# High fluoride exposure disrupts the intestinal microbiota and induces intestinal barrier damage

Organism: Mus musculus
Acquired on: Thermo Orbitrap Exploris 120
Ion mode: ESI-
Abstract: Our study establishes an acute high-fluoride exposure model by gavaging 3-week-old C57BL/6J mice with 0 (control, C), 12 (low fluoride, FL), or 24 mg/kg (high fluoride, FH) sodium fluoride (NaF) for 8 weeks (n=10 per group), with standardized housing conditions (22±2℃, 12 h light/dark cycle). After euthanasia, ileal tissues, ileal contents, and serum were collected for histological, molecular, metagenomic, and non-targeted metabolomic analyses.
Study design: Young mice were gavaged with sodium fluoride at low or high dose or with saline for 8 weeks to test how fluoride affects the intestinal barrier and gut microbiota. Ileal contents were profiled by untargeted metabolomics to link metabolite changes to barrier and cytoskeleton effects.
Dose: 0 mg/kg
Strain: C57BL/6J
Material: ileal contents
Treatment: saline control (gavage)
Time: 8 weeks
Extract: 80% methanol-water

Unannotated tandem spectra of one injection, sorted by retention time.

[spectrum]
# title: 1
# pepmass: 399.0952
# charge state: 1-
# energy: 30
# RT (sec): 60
| ProductMz | Relative intensity |
| :-: | :-: |
| 218.0218 | 225 |
| 180.0662 | 999 |
| 124.0069 | 22 |

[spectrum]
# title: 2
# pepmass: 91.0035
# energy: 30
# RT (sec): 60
| ProductMz | Relative intensity |
| :-: | :-: |
| 44.9981 | 999 |

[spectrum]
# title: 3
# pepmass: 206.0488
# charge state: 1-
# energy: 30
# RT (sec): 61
| ProductMz | Relative intensity |
| :-: | :-: |
| 206.0490 | 39 |
| 161.0458 | 39 |
| 120.0122 | 999 |
| 119.0171 | 516 |
| 80.9651 | 46 |
| 73.0294 | 34 |

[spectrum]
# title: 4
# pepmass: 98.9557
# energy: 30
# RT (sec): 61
| ProductMz | Relative intensity |
| :-: | :-: |
| 98.9559 | 999 |
| 72.9931 | 7 |
| 71.0140 | 7 |
| 55.0188 | 29 |
| 48.9767 | 7 |

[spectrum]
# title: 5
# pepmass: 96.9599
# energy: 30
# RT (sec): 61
| ProductMz | Relative intensity |
| :-: | :-: |
| 96.9599 | 999 |

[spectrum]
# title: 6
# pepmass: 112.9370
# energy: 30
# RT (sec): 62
| ProductMz | Relative intensity |
| :-: | :-: |
| 112.9370 | 999 |
| 79.9571 | 14 |
| 68.9957 | 5 |
| 44.9981 | 8 |

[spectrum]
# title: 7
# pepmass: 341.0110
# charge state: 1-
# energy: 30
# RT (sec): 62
| ProductMz | Relative intensity |
| :-: | :-: |
| 283.3467 | 22 |
| 261.0939 | 23 |
| 114.0563 | 33 |
| 112.9856 | 44 |
| 112.9370 | 999 |
| 96.9599 | 37 |

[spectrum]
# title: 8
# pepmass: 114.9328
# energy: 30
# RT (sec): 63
| ProductMz | Relative intensity |
| :-: | :-: |
| 114.9327 | 999 |
| 81.9531 | 6 |
| 71.0501 | 6 |
| 71.0137 | 158 |

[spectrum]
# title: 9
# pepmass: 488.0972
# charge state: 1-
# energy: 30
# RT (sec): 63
| ProductMz | Relative intensity |
| :-: | :-: |
| 398.8707 | 21 |
| 263.0018 | 26 |
| 260.0228 | 999 |
| 199.0065 | 68 |
| 180.0670 | 45 |
| 112.9365 | 125 |
| 103.9209 | 24 |
| 96.9603 | 48 |

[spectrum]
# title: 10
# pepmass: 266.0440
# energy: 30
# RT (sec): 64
| ProductMz | Relative intensity |
| :-: | :-: |
| 176.0573 | 106 |
| 150.0417 | 999 |

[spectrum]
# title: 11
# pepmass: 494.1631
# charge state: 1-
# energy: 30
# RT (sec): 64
| ProductMz | Relative intensity |
| :-: | :-: |
| 266.0886 | 999 |
| 150.0418 | 94 |

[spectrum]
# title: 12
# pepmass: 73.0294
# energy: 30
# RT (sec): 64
| ProductMz | Relative intensity |
| :-: | :-: |
| 73.0293 | 999 |
| 44.9981 | 8 |
